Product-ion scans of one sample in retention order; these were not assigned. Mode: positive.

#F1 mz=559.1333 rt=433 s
122.099 45
158.965 43
160.913 48
167.055 43
192.109 46
274.882 50
279.119 50
319.262 44
557.465 50
559.128 100

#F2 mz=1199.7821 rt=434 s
537.394 100
538.391 45
539.393 24
552.827 25
638.563 18
653.308 19
685.434 24
696.745 18
1197.756 29
1199.776 73

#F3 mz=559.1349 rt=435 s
124.075 38
145.103 30
277.214 38
282.193 29
283.038 39
328.954 31
505.946 30
518.350 32
552.242 30
559.134 100

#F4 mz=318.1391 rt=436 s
114.011 65
116.008 19
133.102 33
133.118 15
141.021 100
143.018 33
146.076 22
161.096 36
162.097 16
178.126 15

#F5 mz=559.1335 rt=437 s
134.060 81
160.076 100
180.066 85
223.069 89
286.809 89
314.197 81
327.155 81
384.763 87
403.287 87
477.339 83

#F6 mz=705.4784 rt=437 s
219.118 32
327.119 36
435.260 31
444.301 38
548.768 31
591.430 39
697.096 31
702.024 32
703.434 52
705.476 100

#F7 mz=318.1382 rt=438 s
104.981 15
105.071 15
114.011 24
116.007 20
126.004 22
141.024 100
142.032 18
144.079 15
146.073 18
161.094 33

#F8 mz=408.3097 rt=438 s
47.020 35
112.073 43
150.084 44
164.100 40
178.121 81
192.134 64
206.149 100
250.176 33
266.173 53
308.186 40

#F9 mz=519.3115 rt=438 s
147.129 33
148.110 29
149.134 34
171.111 37
225.080 40
245.153 33
349.263 33
387.174 33
477.312 37
519.307 100

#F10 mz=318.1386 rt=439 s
114.010 35
116.007 11
131.087 11
133.101 12
141.021 100
142.026 14
143.019 27
144.030 12
161.092 16
178.126 12

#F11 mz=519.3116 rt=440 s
161.024 10
185.136 9
243.132 16
244.135 13
245.945 12
275.282 9
337.718 10
449.273 10
516.373 12
519.305 100

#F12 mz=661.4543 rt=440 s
289.093 32
345.160 36
439.207 30
495.260 48
496.284 34
551.330 81
552.334 40
552.342 42
608.390 41
661.453 100

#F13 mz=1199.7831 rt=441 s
219.173 12
259.167 7
537.390 20
539.396 5
897.569 6
921.571 7
1196.738 7
1196.807 6
1197.749 42
1199.769 100

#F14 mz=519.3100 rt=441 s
119.087 28
123.128 29
132.093 27
135.118 42
243.133 38
293.160 24
312.115 26
516.396 23
517.376 33
519.308 100

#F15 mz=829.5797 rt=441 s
496.297 13
687.443 27
716.433 18
754.497 14
755.498 100
756.497 35
757.511 27
758.522 14
813.581 17
829.569 30

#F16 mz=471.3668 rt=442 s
86.003 17
102.033 14
156.018 17
162.158 14
205.187 16
250.063 100
306.123 99
362.186 79
363.190 43
471.367 92

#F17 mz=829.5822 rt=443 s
243.132 41
409.308 35
548.106 27
717.447 48
717.488 40
755.499 100
756.512 55
757.499 27
773.513 28
774.525 27

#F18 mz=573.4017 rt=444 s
101.060 86
149.139 82
223.119 73
276.121 100
299.151 79
347.792 75
421.731 80
470.307 77
571.518 75
571.694 86

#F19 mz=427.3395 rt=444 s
161.125 86
173.134 100
178.098 94
181.099 90
197.918 88
223.215 90
230.197 88
279.159 96
360.685 100
425.384 88

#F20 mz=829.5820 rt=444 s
239.080 23
299.213 23
715.422 29
716.458 25
754.504 22
754.763 23
755.488 100
756.495 57
757.507 26
829.585 28

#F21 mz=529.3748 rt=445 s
143.048 12
145.098 11
155.057 14
175.130 12
190.015 12
220.180 15
235.154 13
349.226 12
351.917 13
529.370 100

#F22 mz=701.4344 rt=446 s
160.081 65
187.072 83
229.168 81
327.074 72
589.307 81
590.292 91
601.380 85
645.370 100
699.415 78
701.439 97

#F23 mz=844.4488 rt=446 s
271.085 3
364.166 100
365.166 27
366.167 3
386.147 11
387.144 3

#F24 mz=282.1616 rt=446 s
56.970 20
108.067 20
120.055 42
154.067 36
180.073 20
183.070 31
196.060 19
198.098 20
226.099 100
227.100 25

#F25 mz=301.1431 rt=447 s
91.057 30
102.081 40
119.087 36
150.094 38
208.114 38
230.149 27
238.155 28
246.189 100
247.184 34
254.192 28

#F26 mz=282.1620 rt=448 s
107.052 28
119.084 35
120.057 71
135.081 21
155.069 20
183.069 24
196.078 20
226.098 100
227.097 21
282.160 35

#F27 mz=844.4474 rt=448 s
249.099 2
292.107 2
346.155 3
347.158 2
364.165 100
365.168 24
366.169 7
386.145 13
387.151 5
432.105 3

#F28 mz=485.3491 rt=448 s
107.088 12
108.091 14
159.020 12
239.142 13
243.091 12
261.169 15
319.148 13
401.861 15
483.390 19
485.344 100

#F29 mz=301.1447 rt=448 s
145.101 53
168.951 50
198.129 87
212.238 47
221.105 46
230.149 100
232.161 49
246.184 66
291.289 50
298.246 61

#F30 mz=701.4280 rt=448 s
187.077 62
240.177 31
589.299 53
604.306 32
645.363 100
646.353 33
647.397 34
670.430 34
699.469 74
701.422 55

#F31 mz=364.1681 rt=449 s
127.935 24
249.095 33
276.078 34
277.093 34
280.082 27
292.104 100
304.097 27
319.137 31
346.154 32
364.164 57

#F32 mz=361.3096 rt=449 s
122.103 30
160.081 31
186.071 32
205.755 29
247.084 36
248.121 30
249.095 100
292.108 79
293.096 39
319.158 30

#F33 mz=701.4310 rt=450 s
184.881 37
228.897 37
387.766 35
419.326 36
589.302 100
590.289 40
645.359 85
646.365 61
699.463 61
701.433 59

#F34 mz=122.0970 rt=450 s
92.050 68
93.060 29
103.956 43
106.065 82
107.071 100
108.068 42
122.099 50

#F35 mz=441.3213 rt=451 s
120.088 27
160.078 24
175.020 29
228.106 26
228.166 24
272.176 30
352.678 23
365.083 23
400.274 23
441.317 100

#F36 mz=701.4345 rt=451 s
96.935 32
240.152 32
567.888 38
589.299 91
645.364 63
658.629 32
674.160 34
698.436 61
699.474 71
701.434 100

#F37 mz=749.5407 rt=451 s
99.085 69
219.189 64
244.160 60
259.160 56
359.318 57
369.201 65
385.230 89
710.386 58
711.374 100
726.495 70

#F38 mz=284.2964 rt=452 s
106.063 50
115.855 56
116.104 100
169.011 53
170.102 50
184.107 86
186.188 54
197.113 78
197.176 49
224.137 49

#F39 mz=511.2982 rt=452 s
131.002 48
214.159 39
275.114 100
298.040 50
322.263 45
443.147 45
469.268 39
482.313 39
485.343 39
508.604 40

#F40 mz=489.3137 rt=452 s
159.116 28
251.044 100
251.186 24
253.205 29
265.062 50
317.816 27
363.171 55
377.196 25
419.229 28
487.333 23

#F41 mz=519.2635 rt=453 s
100.998 4
123.119 4
251.043 4
251.141 4
294.792 3
479.266 10
480.251 4
481.272 3
503.375 4
519.261 100

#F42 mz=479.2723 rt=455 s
153.064 2
251.047 9
252.052 13
253.049 4
307.111 5
308.105 5
309.118 3
323.118 2
476.365 3
479.267 100

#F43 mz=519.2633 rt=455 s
251.047 4
282.220 3
311.995 3
346.135 4
479.266 64
480.271 21
481.274 4
515.115 4
516.358 4
519.259 100

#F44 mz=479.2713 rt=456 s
147.117 9
148.115 9
159.121 9
251.048 14
252.047 42
307.104 23
309.114 13
335.797 9
364.183 28
479.270 100

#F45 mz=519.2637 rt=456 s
363.196 5
394.028 5
450.160 4
479.269 13
480.272 9
503.225 5
517.349 5
517.389 7
517.443 5
519.259 100

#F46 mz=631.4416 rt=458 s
252.269 17
340.045 16
355.070 22
355.098 19
363.025 17
377.246 17
407.285 17
480.143 17
619.733 18
631.435 100

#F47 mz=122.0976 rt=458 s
92.049 41
105.952 36
106.065 55
107.073 100
108.079 29
120.079 30
122.097 23

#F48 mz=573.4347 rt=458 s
161.123 13
189.166 10
210.051 10
219.112 11
497.254 11
513.332 9
568.012 14
570.367 12
571.333 10
573.432 100

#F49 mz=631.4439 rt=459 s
124.070 20
133.083 25
184.892 30
192.990 27
356.066 24
361.029 33
438.313 21
592.476 23
628.753 23
631.441 100

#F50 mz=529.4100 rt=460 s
115.015 12
122.099 11
363.150 12
393.388 13
426.259 11
443.889 11
495.484 13
526.323 12
527.418 13
529.404 100

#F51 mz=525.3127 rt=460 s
145.103 19
171.095 18
173.079 19
229.151 54
275.113 93
295.787 18
425.836 20
483.387 23
523.296 21
525.311 100

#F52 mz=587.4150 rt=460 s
145.060 21
169.096 24
234.127 20
251.144 20
519.257 41
541.393 29
547.390 27
576.640 21
585.485 22
587.406 100

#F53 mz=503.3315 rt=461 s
95.052 36
95.087 32
235.053 51
291.114 100
347.172 70
348.174 56
375.238 32
391.218 34
501.366 49
501.400 60

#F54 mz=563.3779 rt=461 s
132.090 38
184.887 29
203.185 31
223.113 34
229.159 29
384.450 38
525.315 91
526.310 33
561.389 44
563.375 100

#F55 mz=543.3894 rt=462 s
115.043 10
163.143 11
179.106 10
355.326 10
388.241 10
527.114 10
528.417 10
540.850 14
541.434 10
543.387 100

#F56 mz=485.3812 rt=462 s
133.067 21
139.134 21
145.101 19
165.080 20
186.128 20
215.144 22
262.860 22
477.241 20
483.369 20
485.378 100

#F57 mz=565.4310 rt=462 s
111.043 29
226.948 24
262.863 24
292.159 24
512.742 29
562.386 25
562.866 27
563.371 100
563.779 30
565.426 85

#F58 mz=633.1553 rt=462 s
182.131 44
225.059 44
285.019 100
303.154 49
330.218 67
357.069 50
544.268 49
589.389 43
593.465 42
631.448 95

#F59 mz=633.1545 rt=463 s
90.977 20
91.980 21
266.883 20
285.003 24
357.072 28
408.757 20
630.646 20
631.380 26
631.431 37
633.149 100

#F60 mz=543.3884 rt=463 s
194.022 21
195.091 18
429.347 20
433.323 18
498.435 22
500.285 31
503.384 18
505.357 20
540.436 24
543.388 100

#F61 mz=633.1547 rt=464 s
223.064 12
225.061 13
226.047 13
281.058 18
282.058 11
355.071 11
357.066 12
358.066 11
631.400 26
633.150 100

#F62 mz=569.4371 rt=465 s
142.075 37
157.098 73
219.180 30
304.163 32
307.204 47
363.262 100
513.382 32
567.366 66
567.442 45
569.435 72

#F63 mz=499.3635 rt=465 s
133.085 19
158.962 18
201.023 22
239.145 20
271.320 18
369.195 25
441.216 25
496.322 18
497.280 22
499.356 100

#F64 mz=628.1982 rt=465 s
223.070 42
225.043 60
267.006 33
281.052 49
285.010 25
286.005 24
299.059 59
355.063 100
357.067 40
360.021 22

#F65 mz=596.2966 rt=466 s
100.018 5
189.113 5
327.129 5
344.179 5
441.224 8
497.278 20
498.282 6
537.095 5
593.475 6
596.293 100

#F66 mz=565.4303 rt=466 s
148.084 32
165.129 31
186.128 29
195.127 28
329.130 30
397.250 29
426.316 29
521.362 29
563.378 100
565.424 65

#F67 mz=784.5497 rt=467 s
120.081 8
122.097 100
123.088 12
124.088 26
135.076 7
228.088 8
495.267 18
551.324 11
685.430 9
749.009 8

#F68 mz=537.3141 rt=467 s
203.009 3
259.117 3
291.078 3
329.098 3
337.784 3
356.024 3
411.110 3
497.275 4
514.889 3
537.308 100

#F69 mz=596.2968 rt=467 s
136.124 6
313.294 6
316.249 6
330.146 6
406.001 6
425.938 6
426.834 6
497.279 12
594.395 6
596.293 100

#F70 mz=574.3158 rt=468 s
116.017 26
147.126 23
159.024 25
315.202 24
362.142 39
407.150 28
437.301 25
530.322 24
537.309 100
543.277 39

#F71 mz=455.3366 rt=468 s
119.091 55
186.134 57
212.006 62
228.921 57
353.984 55
372.045 100
372.993 62
399.343 56
429.297 61
453.302 56

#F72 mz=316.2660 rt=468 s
91.055 21
154.019 19
174.091 26
230.154 31
245.179 19
260.056 49
286.213 26
300.231 67
301.237 30
316.263 100

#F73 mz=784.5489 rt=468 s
122.097 100
123.095 30
124.085 52
159.101 14
495.275 18
551.295 14
551.334 19
607.379 23
685.456 15
748.986 20

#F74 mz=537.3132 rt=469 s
133.081 11
164.983 9
200.147 8
329.084 20
347.098 9
497.285 8
519.728 8
522.209 8
535.325 8
537.310 100

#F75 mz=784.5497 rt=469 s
104.914 24
122.096 100
123.102 26
124.083 47
125.108 22
373.998 23
495.272 24
552.345 24
607.385 26
608.372 26

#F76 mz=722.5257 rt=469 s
327.065 13
439.197 15
495.269 15
496.280 14
551.312 17
552.335 16
607.389 12
608.373 15
685.430 100
686.443 27

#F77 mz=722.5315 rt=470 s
384.132 9
439.196 10
439.202 9
495.272 16
551.323 13
552.338 10
663.455 9
685.434 100
686.435 39
703.413 8

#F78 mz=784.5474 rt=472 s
122.097 100
123.096 16
124.089 27
439.200 7
495.264 14
496.270 6
551.322 7
607.395 6
663.451 5
685.435 5

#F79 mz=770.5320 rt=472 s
47.965 13
56.908 14
108.082 100
109.079 31
110.081 20
231.212 13
329.250 19
685.443 27
686.446 17
767.464 14

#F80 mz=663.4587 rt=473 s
327.077 27
383.140 40
384.143 14
439.202 79
440.205 20
495.264 100
496.268 34
551.326 47
552.330 19
607.388 21

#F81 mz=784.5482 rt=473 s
107.072 5
122.096 100
123.093 12
124.087 28
439.200 11
440.211 5
495.264 8
551.324 9
607.389 11
685.433 6

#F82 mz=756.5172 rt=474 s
94.064 88
95.065 38
147.946 32
215.054 28
338.080 30
495.298 30
685.426 58
686.433 100
687.441 35
688.431 35

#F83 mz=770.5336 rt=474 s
108.081 100
109.076 35
147.003 12
194.999 12
328.088 12
439.201 18
552.387 13
607.392 12
685.442 20
727.350 11

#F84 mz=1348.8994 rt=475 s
685.435 100
686.438 43
687.440 12
688.441 3

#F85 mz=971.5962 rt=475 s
309.128 100
309.169 38
310.138 51
313.231 57
444.237 40
685.429 80
897.481 46
938.562 39
938.605 36
971.584 37

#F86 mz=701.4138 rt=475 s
163.150 61
304.149 65
329.252 55
533.310 63
566.442 60
659.104 54
669.595 54
699.288 55
699.439 100
701.424 79

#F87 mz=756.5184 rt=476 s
94.066 60
95.069 22
108.089 27
495.271 43
647.433 27
685.435 100
686.441 69
687.427 30
753.506 23
756.525 75

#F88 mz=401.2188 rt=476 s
84.900 53
117.075 75
147.116 96
215.053 70
250.067 53
262.048 100
264.040 84
329.043 72
344.659 50
346.657 54

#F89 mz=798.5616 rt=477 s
133.080 11
136.111 100
137.108 24
138.107 13
495.257 14
496.270 12
551.331 18
685.433 11
795.535 13
796.526 20

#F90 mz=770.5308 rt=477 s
64.079 8
108.080 100
109.077 20
495.266 13
551.324 12
568.386 8
608.379 8
685.327 8
685.438 22
686.429 21

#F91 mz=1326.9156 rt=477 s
439.203 24
495.261 88
496.270 34
551.325 76
552.331 38
607.389 95
608.390 25
663.451 100
664.453 53
665.459 16

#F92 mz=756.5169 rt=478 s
94.064 43
95.067 19
383.171 18
496.317 16
516.204 20
685.434 100
686.431 90
687.438 33
692.918 19
756.527 53

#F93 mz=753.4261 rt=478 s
94.065 19
647.420 22
685.432 100
686.436 57
686.505 14
687.435 15
691.407 16
691.946 27
692.420 22
692.923 13

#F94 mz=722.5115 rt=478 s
383.138 3
439.202 8
440.206 3
495.266 12
496.265 2
551.327 7
607.384 5
685.434 100
686.436 22

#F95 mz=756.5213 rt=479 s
94.064 42
94.080 17
647.419 21
685.433 100
686.439 43
687.434 25
687.441 22
692.915 12
721.503 13
756.528 32

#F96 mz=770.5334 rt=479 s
108.013 9
108.060 9
108.081 100
109.077 34
135.118 12
439.200 14
496.243 12
551.325 11
607.393 11
685.434 27

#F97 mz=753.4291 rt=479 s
94.064 30
647.423 14
685.427 100
686.432 52
687.436 42
691.441 14
691.935 19
693.405 18
721.364 15
751.019 16

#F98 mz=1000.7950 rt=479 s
338.341 46
341.261 62
495.263 100
496.265 58
497.279 35
551.327 62
552.335 41
607.384 74
608.387 52
663.447 87

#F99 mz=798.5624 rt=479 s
62.910 7
134.093 13
136.022 7
136.112 100
137.108 17
138.111 11
685.436 7
792.509 7
795.519 8
795.532 8

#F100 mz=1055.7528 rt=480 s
393.297 54
394.300 12
685.434 100
686.438 39
687.441 10
688.446 3

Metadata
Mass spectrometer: maXis
Study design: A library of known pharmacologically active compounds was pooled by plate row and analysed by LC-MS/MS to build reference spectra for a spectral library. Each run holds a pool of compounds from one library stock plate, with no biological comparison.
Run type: standard
Extract: methanol
Dose: 10 µM
Data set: NIH Pharmacologically Active Library
MassIVE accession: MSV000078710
